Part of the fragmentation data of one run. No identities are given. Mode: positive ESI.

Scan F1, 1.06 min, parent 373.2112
minor (10 to 30%):
96.0792 97.0374 101.9483 110.0214 110.1028 114.9006 116.0426 127.0476 127.0930 129.1469 131.0856 134.0622 141.1066 142.0874 143.1163 144.1036 155.0797 155.1141 159.1095 172.1135 200.1130 214.1186 217.1145 225.1849 249.1224 260.1908 277.9792 282.1857
major (30 to 70%):
126.0887 147.1143 153.1033 171.1108 199.1071
dominant (over 70%):
129.1020 130.0874 131.0459

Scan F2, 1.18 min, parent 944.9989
dominant (over 70%):
50.9015 284.9270 781.8495

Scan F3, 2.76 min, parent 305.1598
trace (up to 10%):
47.9316 131.0151 157.0563 163.0204 165.0061 175.0318 176.0708 183.0414 192.9015 216.8772 217.0413 218.8924 246.9911 247.9272 271.0681 287.0340
minor (10 to 30%):
130.9855 187.0807
dominant (over 70%):
305.1561

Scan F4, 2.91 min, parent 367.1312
minor (10 to 30%):
120.0821 123.0818 129.0363 163.0253 164.0305 165.1901 173.0601 180.9232 188.9168 190.9276 195.9290 197.0979 208.0504 232.9288 233.1141 234.0731 235.1269 242.9606 251.0818 253.0804 270.9699 278.1288 295.1115 321.1199 322.1306 323.1137 343.8817 348.1609 359.2472
major (30 to 70%):
145.0194 189.0425 207.0523 279.0955 347.1707
dominant (over 70%):
233.0711 277.0948

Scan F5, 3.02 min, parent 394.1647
minor (10 to 30%):
91.0552 95.0481 118.0667 119.0478 123.0448 128.0682 142.0945 147.0428 157.0976 166.0558 168.0673 182.0822 186.0776 203.0993 216.8919 220.1161 239.0954 248.8620 254.9010 277.8268 285.1289 286.1783 304.1854 309.8869 314.8742 318.2135 321.8842 348.0980 361.2831 372.4401
major (30 to 70%):
137.0800 139.0866 165.0540 167.0857 185.0909
dominant (over 70%):
136.0763

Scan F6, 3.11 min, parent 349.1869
minor (10 to 30%):
235.0715 305.2062
major (30 to 70%):
164.0714 166.9954 216.0980 317.8297
dominant (over 70%):
101.9502 145.8937 161.9826 162.0029 173.9380 201.9326 214.9177 231.9089

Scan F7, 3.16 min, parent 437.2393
trace (up to 10%):
105.9536 112.0746 128.1065 129.1040 130.0760 148.0751 158.9576 170.0857 194.9440 211.0204 213.0910 229.1384 236.9981 238.9538 239.1015 252.0935 254.1167 256.9289 289.1453 298.0349 306.9475 309.0571 311.1844 321.1297 324.3991 327.8602 333.9093 340.1642 342.8232 347.3817 355.1772 358.0297 420.0890 421.0889
minor (10 to 30%):
295.1251
dominant (over 70%):
437.2387

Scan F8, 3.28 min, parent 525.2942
trace (up to 10%):
176.1476 239.0248 360.2591 393.2125 451.9495
minor (10 to 30%):
131.0038 131.0471 158.0357 162.9469 196.9752 213.1277 217.0387 270.0209 271.1111 275.1104 276.8759 288.9189 294.9750 295.1083 301.9129 301.9544 327.2194 336.2594 365.3690 373.4550 380.8098 406.8730 413.2606 429.6720 456.9684
dominant (over 70%):
525.2888

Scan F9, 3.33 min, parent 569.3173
trace (up to 10%):
188.2205 319.1873 323.1676 398.7051 422.0251 429.2473 436.2521 487.1721 502.9800 559.2782 561.2850 565.5081
minor (10 to 30%):
129.1042 254.1106 289.8872 299.8969 311.1146 320.0911 332.1591 344.9826 363.2949 376.1289 452.0002 482.0245 487.5148 500.4214 537.3256
dominant (over 70%):
569.3145

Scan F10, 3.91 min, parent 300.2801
trace (up to 10%):
212.7674 293.9946
minor (10 to 30%):
121.0983 133.0986 134.9417 139.9980 141.1492 146.1224 171.1336 180.0703 195.9875 209.1508 214.9064 216.0106 227.1455 229.0782 234.9103 235.1805 239.1292 257.0183 257.2832 257.9061 263.1678 263.7331 264.2366 275.1101 276.0484 281.9855 285.1256 291.2303 297.0669
dominant (over 70%):
140.1435

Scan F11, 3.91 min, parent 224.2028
trace (up to 10%):
96.0823 98.0971 101.9486 109.0966 114.0894 118.1122 128.9865 136.9326 143.9971 145.1333 154.1346 159.1395 181.1653 196.1679 201.1805 204.1671 208.1681 211.1824 215.1944 220.2068 222.1860
minor (10 to 30%):
208.2041 210.1830
dominant (over 70%):
224.2007

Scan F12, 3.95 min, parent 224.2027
trace (up to 10%):
96.0793 97.9927 99.9667 105.9434 107.0813 110.0946 117.9759 118.1078 119.9610 134.9394 138.1276 149.0381 150.0067 152.1471 158.0982 158.9698 160.9940 166.0660 167.0703 176.9884 184.9473 184.9663 187.0481 195.1748 198.1835 204.1790 208.0275 209.1657 215.1998 216.1978 222.1878 222.2294
minor (10 to 30%):
101.9494 208.2023 210.1866
dominant (over 70%):
224.1999

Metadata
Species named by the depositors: Scleractinia
MS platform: maXis
Preparation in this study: Scrapings from ARMS units extracted and analysed by LC-MS/MS on a Bruker maXis qTOF.
Study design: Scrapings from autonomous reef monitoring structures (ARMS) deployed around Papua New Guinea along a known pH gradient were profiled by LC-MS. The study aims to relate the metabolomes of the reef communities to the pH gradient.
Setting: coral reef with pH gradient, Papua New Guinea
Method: maXis qTOF LC-MS
Material: ARMS unit scrapings
Dataset: Papua New Guinea pH gradient ARMS
Keywords: marine, coral, ARMS
